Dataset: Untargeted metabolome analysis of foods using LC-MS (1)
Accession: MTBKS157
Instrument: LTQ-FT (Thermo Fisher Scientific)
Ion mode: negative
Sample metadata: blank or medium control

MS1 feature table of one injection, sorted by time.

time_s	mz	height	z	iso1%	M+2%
6009	225.223	1.0e3	-	-	-
6009	453.264	6.7e2	-	-	-
6009	461.276	6.6e2	-	-	-
6011	480.971	2.1e3	-	-	-
6011	446.242	1.9e3	-	-	-
6011	805.510	1.4e3	-	-	-
6011	359.263	1.3e3	-	-	-
6011	826.448	1.1e3	-	-	-
6011	800.424	9.5e2	-	-	-
6011	541.251	8.9e2	-	-	-
6011	299.255	5.2e2	-	-	-
6014	552.450	1.8e3	-	-	-
6014	443.302	1.2e3	-	-	-
6014	329.252	1.2e3	-	-	-
6014	558.587	1.2e3	-	-	-
6014	518.218	1.1e3	-	-	-
6014	435.224	8.8e2	-	-	-
6016	552.472	2.1e3	-	-	-
6016	518.342	2.1e3	-	-	-
6016	559.889	1.8e3	-	-	-
6016	639.502	1.3e3	-	-	-
6016	1194.929	1.3e3	-	-	-
6016	337.133	1.1e3	-	-	-
6016	417.195	8.8e2	-	-	-
6019	471.183	2.1e3	-	-	-
6019	468.236	1.9e3	-	-	-
6019	459.219	1.3e3	-	-	-
6019	273.207	1.1e3	-	-	-
6019	552.139	1.1e3	-	-	-
6019	1265.984	1.0e3	-	-	-
6019	779.499	1.0e3	-	-	-
6019	739.524	9.3e2	-	-	-
6019	303.200	7.6e2	-	-	-
6021	459.200	2.2e3	-	-	-
6021	496.350	2.1e3	-	-	-
6021	574.327	2.0e3	-	-	-
6021	674.130	1.9e3	-	-	-
6021	343.231	1.8e3	-	-	-
6021	426.244	1.5e3	-	-	-
6021	480.816	1.5e3	-	-	-
6021	225.062	1.3e3	-	-	-
6021	562.369	1.2e3	-	-	-
6021	367.195	1.1e3	-	-	-
6021	383.241	1.1e3	-	-	-
6021	516.483	1.1e3	-	-	-
6021	677.484	8.6e2	-	-	-
6024	816.438	2.1e3	1	62	69
6024	649.107	2.0e3	-	-	-
6024	414.234	1.8e3	-	-	-
6024	394.612	1.7e3	-	-	-
6024	789.212	1.7e3	-	-	-
6024	483.723	1.5e3	-	-	-
6024	565.608	1.5e3	-	-	-
6024	438.253	1.5e3	-	-	-
6024	267.233	1.4e3	-	-	-
6024	507.222	1.4e3	-	-	-
6024	468.232	1.3e3	-	-	-
6024	559.456	1.2e3	-	-	-
6024	385.205	1.2e3	-	-	-
6024	747.493	1.1e3	-	-	-
6024	471.255	8.3e2	-	-	-
6027	285.029	1.9e3	-	-	-
6027	361.278	1.5e3	-	-	-
6027	441.208	1.4e3	-	-	-
6027	519.240	1.4e3	-	-	-
6027	527.336	1.2e3	-	-	-
6027	545.210	1.1e3	-	-	-
6027	724.513	9.6e2	-	-	-
6027	399.216	9.2e2	-	-	-
6029	453.264	1.8e3	-	-	-
6029	502.235	1.7e3	-	-	-
6029	491.191	1.3e3	-	-	-
6029	355.231	1.2e3	-	-	-
6032	424.978	2.2e3	-	-	-
6032	421.227	2.0e3	-	-	-
6032	456.264	2.0e3	-	-	-
6032	503.264	1.9e3	-	-	-
6032	467.250	1.8e3	-	-	-
6032	450.789	1.6e3	-	-	-
6032	958.415	1.5e3	-	-	-
6032	719.478	1.5e3	-	-	-
6032	550.142	1.4e3	-	-	-
6032	960.973	1.4e3	-	-	-
6032	648.533	1.3e3	-	-	-
6032	426.216	1.1e3	-	-	-
6032	439.274	1.1e3	-	-	-
6032	439.266	7.8e2	-	-	-
6032	663.470	7.3e2	-	-	-
6034	552.458	2.2e3	-	-	-
6034	789.229	1.9e3	-	-	-
6034	564.723	1.8e3	-	-	-
6034	1381.113	1.7e3	-	-	-
6034	515.263	1.7e3	-	-	-
6034	427.229	1.6e3	-	-	-
6034	421.245	1.5e3	-	-	-
6034	477.230	1.4e3	-	-	-
6034	676.601	1.1e3	-	-	-
6034	631.498	8.7e2	-	-	-
6034	687.541	6.2e2	-	-	-
6037	408.287	2.2e3	-	-	-
